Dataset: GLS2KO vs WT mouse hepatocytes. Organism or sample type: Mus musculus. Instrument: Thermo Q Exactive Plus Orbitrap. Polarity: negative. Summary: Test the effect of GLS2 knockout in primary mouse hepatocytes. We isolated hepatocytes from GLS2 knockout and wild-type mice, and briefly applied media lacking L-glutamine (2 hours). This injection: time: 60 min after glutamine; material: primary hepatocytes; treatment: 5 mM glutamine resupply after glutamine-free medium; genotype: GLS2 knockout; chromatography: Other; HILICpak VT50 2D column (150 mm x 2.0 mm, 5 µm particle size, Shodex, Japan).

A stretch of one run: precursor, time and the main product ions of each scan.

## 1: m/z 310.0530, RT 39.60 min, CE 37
-----
102.0564 <100>
225.3148 <64>
88.6070 <62>
136.3050 <59>
81.7341 <57>
80.7906 <57>
279.9028 <57>
71.8381 <55>
94.1705 <54>
108.7204 <54>
-----

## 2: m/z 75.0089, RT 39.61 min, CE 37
-----
75.0089 <100>
72.9933 <7>
-----

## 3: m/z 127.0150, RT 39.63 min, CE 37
-----
126.9053 <100>
-----

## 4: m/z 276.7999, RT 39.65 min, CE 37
-----
126.9053 <100>
276.8000 <68>
244.2953 <2>
109.9814 <2>
-----

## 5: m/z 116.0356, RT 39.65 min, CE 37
-----
97.4257 <100>
61.2598 <99>
50.7568 <92>
52.6823 <90>
98.6995 <84>
79.1511 <83>
-----

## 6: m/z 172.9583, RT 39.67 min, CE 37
-----
75.0089 <100>
154.9479 <65>
172.9584 <15>
72.1002 <4>
58.0154 <2>
-----

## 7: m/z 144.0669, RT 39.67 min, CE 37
-----
127.6411 <100>
131.5106 <80>
-----

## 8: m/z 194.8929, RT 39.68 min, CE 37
-----
126.9054 <100>
194.8934 <3>
72.2093 <3>
-----

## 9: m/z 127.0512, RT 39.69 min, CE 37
-----
126.9053 <100>
127.0516 <1>
-----

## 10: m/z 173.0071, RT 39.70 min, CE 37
-----
75.0090 <100>
154.9479 <58>
87.6952 <2>
143.2572 <2>
82.7455 <2>
-----

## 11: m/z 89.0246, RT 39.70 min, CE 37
-----
89.0246 <100>
72.2601 <36>
60.7653 <15>
75.7890 <14>
-----

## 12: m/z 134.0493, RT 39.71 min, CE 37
-----
134.0475 <100>
107.0366 <35>
92.0258 <5>
92.0845 <5>
-----

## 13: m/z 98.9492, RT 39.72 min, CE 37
-----
98.9493 <100>
72.2592 <5>
59.6430 <3>
54.7666 <3>
50.2084 <2>
60.0568 <2>
-----

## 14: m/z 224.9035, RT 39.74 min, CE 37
-----
126.9053 <100>
224.9036 <4>
-----

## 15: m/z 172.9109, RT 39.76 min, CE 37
-----
75.0090 <100>
154.9478 <60>
65.5216 <4>
145.7250 <3>
82.3990 <3>
-----

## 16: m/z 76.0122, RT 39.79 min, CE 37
-----
76.0123 <100>
71.2605 <67>
73.0112 <17>
60.5056 <16>
66.0504 <16>
59.1598 <15>
-----

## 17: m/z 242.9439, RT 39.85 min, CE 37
-----
174.9565 <100>
146.9618 <61>
118.9669 <26>
209.7652 <9>
69.9682 <8>
233.2581 <8>
160.8677 <8>
-----

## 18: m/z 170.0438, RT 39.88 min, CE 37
-----
102.0561 <100>
72.8575 <15>
59.0612 <13>
137.7336 <11>
67.5290 <10>
53.2172 <10>
50.1534 <10>
53.2839 <9>
-----

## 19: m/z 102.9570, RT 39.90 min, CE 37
-----
94.1744 <100>
-----

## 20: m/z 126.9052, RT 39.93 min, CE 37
-----
126.9053 <100>
-----

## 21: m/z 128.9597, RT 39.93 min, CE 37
-----
55.4345 <100>
126.4005 <90>
112.9354 <83>
120.0012 <82>
-----

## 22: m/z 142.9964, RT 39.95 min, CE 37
-----
75.0089 <100>
71.2294 <33>
54.0610 <8>
70.1914 <8>
87.1486 <7>
55.7633 <7>
-----

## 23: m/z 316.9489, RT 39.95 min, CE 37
-----
126.9052 <100>
112.9859 <80>
220.8638 <10>
-----

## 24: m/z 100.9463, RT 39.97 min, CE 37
-----
100.9465 <100>
58.3907 <10>
55.7700 <9>
-----

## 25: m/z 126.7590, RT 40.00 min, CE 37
-----
126.9053 <100>
127.0492 <1>
-----

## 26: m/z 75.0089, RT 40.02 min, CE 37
-----
75.0089 <100>
72.9933 <7>
71.2636 <3>
-----

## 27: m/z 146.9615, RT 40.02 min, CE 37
-----
135.6111 <100>
88.6169 <95>
79.0175 <94>
80.1967 <93>
71.3434 <89>
135.3470 <77>
-----

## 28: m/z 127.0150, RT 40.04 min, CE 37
-----
126.9053 <100>
-----

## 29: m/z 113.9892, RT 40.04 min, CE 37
-----
76.8112 <100>
71.5663 <89>
74.9115 <86>
58.3796 <83>
-----

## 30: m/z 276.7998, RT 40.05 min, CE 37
-----
126.9053 <100>
276.7996 <76>
71.4553 <6>
71.4587 <4>
122.3248 <3>
105.6517 <3>
121.2613 <3>
214.4838 <3>
201.4780 <3>
216.5448 <2>
-----

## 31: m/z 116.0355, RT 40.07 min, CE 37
-----
72.6091 <100>
54.4746 <69>
98.3035 <64>
52.5649 <54>
-----

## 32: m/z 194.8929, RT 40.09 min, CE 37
-----
126.9053 <100>
-----

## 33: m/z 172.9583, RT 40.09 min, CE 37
-----
75.0089 <100>
154.9477 <42>
172.9592 <2>
123.9586 <2>
-----

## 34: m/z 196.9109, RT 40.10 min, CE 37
-----
126.9052 <100>
196.9109 <11>
172.8635 <5>
58.8988 <5>
-----

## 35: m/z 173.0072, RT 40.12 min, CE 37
-----
75.0089 <100>
154.9476 <48>
130.0864 <2>
152.1894 <2>
-----

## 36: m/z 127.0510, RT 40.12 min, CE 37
-----
126.9053 <100>
127.0483 <1>
-----

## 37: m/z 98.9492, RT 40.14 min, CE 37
-----
98.9492 <100>
72.2597 <5>
82.9542 <4>
64.2877 <3>
96.6700 <2>
55.2226 <2>
-----

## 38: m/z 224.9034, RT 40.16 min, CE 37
-----
126.9053 <100>
-----

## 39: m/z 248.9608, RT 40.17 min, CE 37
-----
112.9858 <100>
98.9491 <15>
127.1872 <11>
165.2377 <11>
98.1513 <10>
123.4994 <10>
80.2151 <10>
110.0747 <10>
-----

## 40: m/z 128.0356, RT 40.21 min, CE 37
-----
128.0355 <100>
72.3642 <29>
64.8659 <13>
51.5093 <12>
82.3691 <12>
93.4821 <10>
-----

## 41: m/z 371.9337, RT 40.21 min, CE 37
-----
126.9054 <100>
319.0191 <16>
298.2337 <14>
303.3318 <14>
280.8374 <13>
-----

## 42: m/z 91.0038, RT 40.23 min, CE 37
-----
71.2610 <100>
71.2574 <54>
85.7262 <30>
79.6442 <28>
-----

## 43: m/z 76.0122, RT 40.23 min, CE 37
-----
76.0122 <100>
73.0624 <23>
71.6921 <18>
65.8060 <18>
52.7283 <17>
67.2352 <17>
62.8533 <16>
-----

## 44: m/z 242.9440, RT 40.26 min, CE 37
-----
174.9569 <100>
146.9618 <61>
118.9670 <13>
180.8378 <8>
67.0691 <6>
-----

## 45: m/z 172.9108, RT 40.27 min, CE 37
-----
75.0089 <100>
154.9479 <53>
125.9030 <2>
-----

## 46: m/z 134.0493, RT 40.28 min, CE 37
-----
134.0478 <100>
107.0367 <24>
92.0260 <9>
106.9755 <5>
-----

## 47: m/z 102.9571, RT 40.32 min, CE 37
-----
91.5559 <100>
54.8272 <96>
63.8751 <91>
87.8637 <87>
55.8221 <84>
-----

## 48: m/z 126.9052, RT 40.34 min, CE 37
-----
126.9053 <100>
-----

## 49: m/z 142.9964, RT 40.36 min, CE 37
-----
75.0090 <100>
72.3486 <13>
126.5816 <7>
70.0744 <7>
96.4347 <6>
89.8379 <6>
50.5997 <6>
55.9834 <6>
80.7245 <6>
82.4243 <6>
-----

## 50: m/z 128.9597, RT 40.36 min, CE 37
-----
80.2679 <100>
92.0015 <96>
64.2601 <94>
120.2923 <83>
-----

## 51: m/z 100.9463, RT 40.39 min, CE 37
-----
100.9464 <100>
66.1890 <9>
60.1289 <8>
-----

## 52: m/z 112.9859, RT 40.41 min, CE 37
-----
72.9655 <100>
54.4581 <71>
50.6941 <57>
51.9011 <52>
56.5976 <48>
-----

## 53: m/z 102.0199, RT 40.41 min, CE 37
-----
98.6984 <100>
80.0237 <81>
-----

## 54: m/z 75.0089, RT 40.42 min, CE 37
-----
75.0089 <100>
72.9931 <7>
-----

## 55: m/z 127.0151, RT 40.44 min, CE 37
-----
126.9052 <100>
-----

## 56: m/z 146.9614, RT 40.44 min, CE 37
-----
98.7658 <100>
122.1187 <98>
75.9993 <92>
93.8179 <83>
75.9558 <78>
71.7895 <78>
-----

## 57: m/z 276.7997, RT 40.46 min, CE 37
-----
126.9054 <100>
276.8004 <68>
71.4567 <14>
169.7092 <4>
97.3896 <3>
86.3918 <3>
58.7401 <3>
68.8312 <3>
-----

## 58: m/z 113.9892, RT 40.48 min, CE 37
-----
89.1630 <100>
55.8532 <98>
102.7010 <90>
67.1083 <88>
65.1528 <87>
53.9760 <84>
54.0615 <81>
-----

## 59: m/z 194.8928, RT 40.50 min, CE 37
-----
126.9054 <100>
194.8925 <4>
72.2089 <2>
-----

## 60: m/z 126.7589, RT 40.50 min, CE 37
-----
126.9053 <100>
-----

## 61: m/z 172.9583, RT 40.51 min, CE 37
-----
75.0089 <100>
154.9477 <53>
172.9585 <6>
167.0815 <3>
-----

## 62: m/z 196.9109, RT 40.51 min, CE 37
-----
126.9052 <100>
196.9114 <12>
137.0765 <5>
88.9380 <5>
-----

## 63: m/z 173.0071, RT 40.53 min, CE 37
-----
75.0089 <100>
154.9476 <50>
72.1012 <4>
-----

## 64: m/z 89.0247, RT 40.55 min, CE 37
-----
89.0247 <100>
73.0544 <24>
68.7732 <17>
-----

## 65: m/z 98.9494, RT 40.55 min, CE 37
-----
98.9493 <100>
74.6935 <3>
82.9546 <3>
89.0590 <2>
59.4358 <2>
-----

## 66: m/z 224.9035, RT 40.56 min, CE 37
-----
126.9053 <100>
-----

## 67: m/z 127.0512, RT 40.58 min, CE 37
-----
126.9052 <100>
-----

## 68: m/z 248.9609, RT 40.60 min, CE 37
-----
112.9856 <100>
227.4851 <9>
83.8353 <8>
75.5200 <8>
78.3495 <8>
179.0344 <8>
96.2824 <7>
51.8088 <7>
57.2554 <7>
92.9620 <7>
-----

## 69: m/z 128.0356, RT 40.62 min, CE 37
-----
128.0359 <100>
122.0583 <11>
84.9035 <10>
78.3806 <9>
-----

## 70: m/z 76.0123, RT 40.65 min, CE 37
-----
76.0124 <100>
71.2582 <97>
54.5800 <23>
63.7222 <22>
71.2616 <20>
74.2831 <20>
-----

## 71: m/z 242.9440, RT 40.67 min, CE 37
-----
174.9564 <100>
146.9618 <46>
118.9664 <22>
67.0948 <5>
-----

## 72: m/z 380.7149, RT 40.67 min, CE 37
-----
126.9055 <100>
365.5396 <5>
367.9151 <5>
73.4444 <5>
56.4801 <5>
73.1856 <4>
110.8465 <4>
-----

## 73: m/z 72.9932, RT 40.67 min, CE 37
-----
51.5342 <100>
-----

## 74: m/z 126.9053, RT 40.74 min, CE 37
-----
126.9053 <100>
-----

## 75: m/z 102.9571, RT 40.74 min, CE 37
-----
53.0365 <100>
61.3149 <89>
-----

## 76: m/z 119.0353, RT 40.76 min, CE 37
-----
72.9934 <100>
119.0354 <82>
72.5454 <57>
65.5699 <47>
-----

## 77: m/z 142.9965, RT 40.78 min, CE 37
-----
75.0089 <100>
71.7182 <15>
71.7147 <7>
140.1596 <6>
122.3850 <6>
53.9771 <6>
56.3938 <6>
-----

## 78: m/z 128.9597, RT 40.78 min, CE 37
-----
71.6913 <100>
68.9911 <90>
-----

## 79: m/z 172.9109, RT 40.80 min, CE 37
-----
75.0089 <100>
154.9478 <58>
105.0607 <3>
56.9273 <2>
60.8922 <2>
-----

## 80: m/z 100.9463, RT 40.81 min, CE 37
-----
100.9463 <100>
70.9437 <37>
97.3819 <8>
68.6697 <8>
55.0158 <8>
65.6119 <8>
70.2795 <7>
79.8591 <7>
53.5780 <7>
-----

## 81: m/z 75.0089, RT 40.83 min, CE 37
-----
75.0090 <100>
72.9934 <6>
57.0224 <1>
-----

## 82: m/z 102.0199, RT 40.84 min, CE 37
-----
73.1863 <100>
71.7695 <94>
65.8097 <89>
73.9967 <85>
84.0360 <81>
-----

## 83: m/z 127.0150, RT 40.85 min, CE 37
-----
126.9054 <100>
-----

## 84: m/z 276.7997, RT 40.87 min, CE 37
-----
126.9055 <100>
276.8000 <87>
89.0778 <2>
171.9208 <2>
-----

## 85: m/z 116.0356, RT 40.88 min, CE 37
-----
71.2656 <100>
85.2007 <23>
92.6947 <22>
79.7868 <22>
65.1895 <19>
104.6628 <19>
76.5793 <19>
-----

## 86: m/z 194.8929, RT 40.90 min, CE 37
-----
126.9054 <100>
194.8934 <3>
-----

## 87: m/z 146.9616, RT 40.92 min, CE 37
-----
72.6566 <100>
72.6600 <100>
63.4346 <95>
124.7109 <91>
107.7975 <84>
68.3210 <84>
51.8161 <77>
66.3539 <76>
-----

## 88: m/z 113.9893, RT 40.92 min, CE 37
-----
54.5518 <100>
54.1670 <81>
101.2033 <76>
57.1398 <72>
60.1709 <72>
87.7716 <70>
74.4216 <68>
69.3997 <67>
80.1626 <64>
-----

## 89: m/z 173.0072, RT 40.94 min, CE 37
-----
75.0089 <100>
154.9478 <54>
69.9088 <3>
-----

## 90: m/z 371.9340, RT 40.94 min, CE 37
-----
126.9054 <100>
253.1207 <11>
125.6146 <11>
74.8454 <11>
101.1832 <9>
-----

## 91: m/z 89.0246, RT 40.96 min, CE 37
-----
89.0245 <100>
72.1019 <25>
55.8751 <20>
57.5117 <17>
69.2289 <17>
69.5402 <15>
-----

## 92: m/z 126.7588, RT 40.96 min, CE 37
-----
126.9054 <100>
-----

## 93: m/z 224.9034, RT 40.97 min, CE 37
-----
126.9053 <100>
224.9043 <4>
-----

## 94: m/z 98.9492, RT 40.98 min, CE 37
-----
98.9493 <100>
82.9544 <3>
59.6788 <3>
72.5876 <3>
92.5480 <3>
50.5401 <3>
82.8535 <2>
50.2356 <2>
62.4760 <2>
59.7573 <2>
-----

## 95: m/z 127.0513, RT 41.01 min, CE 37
-----
126.9053 <100>
-----

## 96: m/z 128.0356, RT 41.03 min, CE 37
-----
128.0354 <100>
78.9870 <11>
-----

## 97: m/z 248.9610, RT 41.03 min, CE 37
-----
112.9861 <100>
111.4699 <8>
57.1829 <8>
52.8084 <7>
-----

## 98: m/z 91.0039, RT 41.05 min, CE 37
-----
72.1735 <100>
59.3125 <80>
-----

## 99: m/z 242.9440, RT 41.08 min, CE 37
-----
174.9568 <100>
146.9618 <62>
118.9668 <15>
98.1082 <7>
-----

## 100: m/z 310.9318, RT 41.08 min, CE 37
-----
174.9565 <100>
146.9618 <36>
138.0133 <13>
189.9497 <10>
219.0584 <10>
268.0019 <10>
72.0493 <9>
281.3115 <9>
94.0735 <9>
148.0964 <9>
-----
